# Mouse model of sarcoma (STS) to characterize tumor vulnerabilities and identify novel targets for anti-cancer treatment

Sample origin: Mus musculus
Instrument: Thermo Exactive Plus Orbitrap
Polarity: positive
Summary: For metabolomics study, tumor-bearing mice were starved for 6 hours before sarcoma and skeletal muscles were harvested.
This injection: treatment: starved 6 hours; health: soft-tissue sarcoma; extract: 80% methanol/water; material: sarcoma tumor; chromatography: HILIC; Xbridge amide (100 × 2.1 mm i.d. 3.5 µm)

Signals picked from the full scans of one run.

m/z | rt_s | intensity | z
745.558 | 261 | 1.4e5 | 1
242.284 | 261 | 5.1e4 | -
504.348 | 261 | 3.5e4 | -
356.280 | 261 | 2.3e4 | -
776.232 | 261 | 2.2e4 | 1
166.073 | 262 | 3.5e5 | 1
828.551 | 262 | 2.4e5 | 1
844.524 | 262 | 1.7e5 | 1
429.240 | 262 | 1.4e5 | 1
806.489 | 262 | 1.1e5 | 1
413.266 | 262 | 6.1e4 | 1
366.152 | 262 | 5.2e4 | -
251.126 | 262 | 4.6e4 | -
267.099 | 262 | 3.9e4 | -
345.204 | 262 | 3.6e4 | -
260.928 | 262 | 3.0e4 | -
114.893 | 262 | 2.6e4 | -
290.075 | 262 | 2.1e4 | -
298.347 | 263 | 2.7e4 | -
429.254 | 263 | 2.4e4 | -
744.555 | 265 | 3.3e5 | -
114.091 | 265 | 2.5e5 | -
123.055 | 265 | 2.3e5 | -
466.322 | 265 | 1.5e5 | 1
89.841 | 265 | 1.1e5 | -
807.650 | 265 | 9.1e4 | -
201.641 | 265 | 5.4e4 | -
807.673 | 265 | 3.5e4 | -
355.173 | 265 | 2.4e4 | -
306.291 | 266 | 3.2e5 | 1
304.300 | 266 | 1.7e5 | 1
206.154 | 266 | 8.8e4 | 1
115.050 | 266 | 6.7e4 | -
460.275 | 266 | 3.7e4 | -
154.044 | 266 | 2.9e4 | -
412.321 | 267 | 9.7e4 | 1
571.380 | 267 | 6.6e4 | 1
81.394 | 267 | 2.3e4 | -
764.523 | 269 | 5.3e5 | -
806.601 | 269 | 2.3e5 | 1
159.051 | 269 | 1.0e5 | -
337.242 | 269 | 4.9e4 | -
381.326 | 269 | 4.8e4 | -
806.692 | 269 | 3.5e4 | 1
806.646 | 270 | 1.7e5 | -
247.093 | 270 | 8.0e4 | -
717.590 | 270 | 6.7e4 | -
116.046 | 270 | 4.5e4 | -
181.033 | 270 | 3.1e4 | -
123.989 | 270 | 2.9e4 | -
220.133 | 270 | 2.6e4 | -
332.331 | 271 | 1.2e5 | 1
438.290 | 271 | 1.2e5 | 1
400.275 | 271 | 1.1e5 | -
141.999 | 271 | 8.3e4 | -
388.275 | 271 | 7.4e4 | -
170.093 | 271 | 4.2e4 | -
385.358 | 271 | 2.7e4 | -
111.067 | 271 | 2.2e4 | -
806.630 | 273 | 2.0e5 | 1
126.066 | 273 | 1.5e5 | -
336.568 | 273 | 3.8e4 | 3
369.233 | 273 | 3.7e4 | -
326.259 | 273 | 2.9e4 | -
236.149 | 273 | 2.4e4 | -
242.114 | 273 | 2.2e4 | -
111.055 | 274 | 3.2e5 | -
362.759 | 274 | 7.6e4 | 2
152.057 | 274 | 4.8e4 | -
84.285 | 274 | 3.9e4 | -
114.128 | 274 | 3.4e4 | -
242.175 | 274 | 3.2e4 | -
504.348 | 274 | 3.1e4 | 2
89.731 | 274 | 3.0e4 | -
377.114 | 274 | 3.0e4 | -
718.591 | 274 | 2.5e4 | -
324.244 | 275 | 3.8e5 | 1
765.526 | 275 | 2.4e5 | -
254.259 | 275 | 1.3e5 | -
412.275 | 275 | 6.7e4 | 1
254.118 | 275 | 2.2e4 | -
358.228 | 277 | 2.4e5 | 1
770.569 | 277 | 2.0e5 | 1
326.378 | 277 | 1.7e5 | 1
92.509 | 277 | 6.6e4 | -
298.115 | 277 | 5.7e4 | -
444.301 | 277 | 5.2e4 | -
92.620 | 277 | 3.1e4 | -
142.086 | 277 | 2.9e4 | -
330.228 | 277 | 2.3e4 | -
283.196 | 278 | 6.4e4 | -
160.133 | 278 | 5.9e4 | -
181.053 | 278 | 3.5e4 | -
238.228 | 280 | 5.4e4 | -
344.213 | 281 | 3.8e4 | -
293.202 | 281 | 2.4e4 | -
80.948 | 281 | 2.3e4 | -
114.091 | 282 | 2.7e5 | -
74.096 | 282 | 1.8e5 | -
86.950 | 282 | 1.7e5 | 1
302.306 | 282 | 1.1e5 | 1
296.213 | 282 | 7.8e4 | -
81.506 | 282 | 4.3e4 | -
157.134 | 282 | 3.5e4 | -
96.922 | 282 | 2.9e4 | -
88.076 | 284 | 4.3e5 | -
790.537 | 284 | 1.7e5 | 1
144.982 | 284 | 6.5e4 | -
186.996 | 284 | 6.3e4 | -
84.283 | 284 | 4.2e4 | -
146.980 | 284 | 3.2e4 | -
706.538 | 285 | 3.3e5 | 1
89.954 | 285 | 4.8e4 | -
233.201 | 285 | 3.5e4 | -
268.238 | 287 | 3.2e5 | 1
81.394 | 287 | 1.5e5 | -
212.212 | 287 | 1.1e5 | -
158.190 | 287 | 4.9e4 | -
186.222 | 287 | 2.4e4 | -
366.976 | 287 | 2.3e4 | -
782.627 | 288 | 1.3e5 | -
362.759 | 288 | 1.1e5 | 2
301.140 | 288 | 6.6e4 | -
242.175 | 288 | 5.2e4 | -
284.295 | 288 | 3.6e4 | -
230.248 | 290 | 5.3e4 | -
323.212 | 290 | 2.4e4 | -
155.118 | 290 | 2.2e4 | -
183.186 | 291 | 2.5e5 | 1
246.109 | 291 | 1.6e5 | 1
89.842 | 291 | 1.3e5 | -
820.526 | 291 | 9.2e4 | -
272.186 | 291 | 8.2e4 | -
89.954 | 291 | 6.1e4 | -
87.174 | 291 | 6.0e4 | -
377.146 | 291 | 2.7e4 | -
783.668 | 291 | 2.5e4 | -
199.194 | 291 | 2.4e4 | -
213.091 | 291 | 2.2e4 | -
84.396 | 292 | 1.5e5 | -
211.633 | 292 | 4.0e4 | -
84.395 | 292 | 3.1e4 | -
670.467 | 292 | 2.5e4 | 1
846.539 | 292 | 2.5e4 | -
422.259 | 292 | 2.2e4 | -
288.290 | 292 | 2.2e4 | -
228.098 | 294 | 7.6e4 | -
114.091 | 295 | 2.7e5 | -
455.189 | 295 | 1.6e5 | 1
84.508 | 295 | 5.1e4 | -
81.393 | 295 | 4.5e4 | -
202.969 | 295 | 3.8e4 | -
341.157 | 295 | 2.6e4 | -
120.966 | 295 | 2.5e4 | -
87.063 | 297 | 4.8e5 | -
240.207 | 297 | 4.8e5 | 1
114.066 | 297 | 4.7e5 | -
123.055 | 297 | 2.1e5 | -
184.181 | 297 | 1.3e5 | -
754.537 | 297 | 6.1e4 | -
783.631 | 297 | 5.4e4 | -
342.264 | 297 | 5.3e4 | -
195.641 | 297 | 5.1e4 | -
821.529 | 297 | 4.7e4 | -
399.347 | 297 | 3.5e4 | -
195.892 | 297 | 2.7e4 | -
215.154 | 297 | 2.3e4 | -
88.076 | 298 | 4.2e5 | -
181.170 | 298 | 1.7e5 | 1
282.218 | 298 | 1.4e5 | -
159.095 | 298 | 1.0e5 | -
258.170 | 298 | 7.5e4 | -
246.098 | 298 | 4.7e4 | -
185.115 | 298 | 3.4e4 | -
183.187 | 298 | 3.3e4 | -
342.337 | 298 | 2.8e4 | -
74.096 | 300 | 1.6e5 | -
223.181 | 300 | 9.2e4 | -
84.283 | 301 | 2.0e5 | -
226.192 | 301 | 1.0e5 | 1
258.149 | 301 | 2.9e4 | -
225.139 | 302 | 2.0e5 | 1
300.947 | 302 | 4.1e4 | -
218.078 | 304 | 1.0e5 | -
782.493 | 304 | 9.7e4 | 1
782.665 | 304 | 5.5e4 | -
741.525 | 304 | 4.1e4 | -
179.154 | 304 | 3.6e4 | -
89.842 | 305 | 2.5e5 | -
158.165 | 305 | 4.5e4 | -
185.077 | 307 | 4.2e4 | -
128.107 | 307 | 2.6e4 | -
137.039 | 307 | 2.2e4 | -
748.527 | 308 | 3.0e5 | 1
81.394 | 308 | 2.4e5 | -
89.954 | 308 | 1.1e5 | -
81.506 | 308 | 8.8e4 | -
740.524 | 308 | 8.5e4 | -
195.149 | 308 | 5.4e4 | -
213.172 | 308 | 2.9e4 | -
